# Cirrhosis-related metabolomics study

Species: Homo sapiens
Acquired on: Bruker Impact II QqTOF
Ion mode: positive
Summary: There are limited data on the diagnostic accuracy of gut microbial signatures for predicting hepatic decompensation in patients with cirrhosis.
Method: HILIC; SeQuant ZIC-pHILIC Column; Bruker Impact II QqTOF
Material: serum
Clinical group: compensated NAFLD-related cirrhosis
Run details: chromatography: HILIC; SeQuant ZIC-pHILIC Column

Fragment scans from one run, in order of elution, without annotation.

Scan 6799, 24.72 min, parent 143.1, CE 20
83.0 100

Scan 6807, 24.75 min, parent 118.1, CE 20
118.1 100

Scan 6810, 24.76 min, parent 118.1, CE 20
118.1 100

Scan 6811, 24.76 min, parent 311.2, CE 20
311.2 100

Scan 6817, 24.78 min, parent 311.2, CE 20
311.2 100

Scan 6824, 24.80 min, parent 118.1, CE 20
118.1 100

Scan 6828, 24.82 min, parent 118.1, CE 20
118.1 100

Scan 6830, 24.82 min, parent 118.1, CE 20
118.1 100

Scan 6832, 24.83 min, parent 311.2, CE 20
223.1 66
311.2 100

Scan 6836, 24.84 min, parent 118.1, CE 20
118.1 100

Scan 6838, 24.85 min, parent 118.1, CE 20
118.1 100

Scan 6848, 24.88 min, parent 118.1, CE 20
118.1 100

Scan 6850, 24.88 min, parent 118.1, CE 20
118.1 100

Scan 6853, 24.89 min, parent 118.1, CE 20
118.1 100

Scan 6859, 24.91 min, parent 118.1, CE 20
118.1 100

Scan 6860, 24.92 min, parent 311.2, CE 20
311.2 100

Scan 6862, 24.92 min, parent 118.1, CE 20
118.1 100

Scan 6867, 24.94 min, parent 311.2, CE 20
311.2 100

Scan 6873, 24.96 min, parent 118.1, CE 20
118.1 100

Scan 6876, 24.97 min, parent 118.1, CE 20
118.1 100

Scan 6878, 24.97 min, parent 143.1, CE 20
83.0 100

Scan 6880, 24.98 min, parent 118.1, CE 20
118.1 100

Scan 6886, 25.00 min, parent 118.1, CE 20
118.1 100

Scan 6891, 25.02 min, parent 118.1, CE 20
118.1 100

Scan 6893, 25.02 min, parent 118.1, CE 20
118.1 100

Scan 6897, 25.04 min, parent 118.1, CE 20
118.1 100

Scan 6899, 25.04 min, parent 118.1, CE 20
118.1 100

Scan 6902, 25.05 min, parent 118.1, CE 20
118.1 100

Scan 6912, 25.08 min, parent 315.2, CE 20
315.2 100

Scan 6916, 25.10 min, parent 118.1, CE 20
118.1 100

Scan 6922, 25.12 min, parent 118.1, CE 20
118.1 100

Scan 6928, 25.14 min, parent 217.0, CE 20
99.0 100

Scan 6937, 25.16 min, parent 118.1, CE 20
118.1 100

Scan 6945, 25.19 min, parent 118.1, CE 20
118.1 100

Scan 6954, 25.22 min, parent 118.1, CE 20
118.1 100

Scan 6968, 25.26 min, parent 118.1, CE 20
118.1 100

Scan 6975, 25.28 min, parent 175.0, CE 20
118.1 100

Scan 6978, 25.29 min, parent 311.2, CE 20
311.2 100

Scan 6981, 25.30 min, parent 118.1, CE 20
118.1 100

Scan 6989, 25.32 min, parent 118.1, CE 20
118.1 100
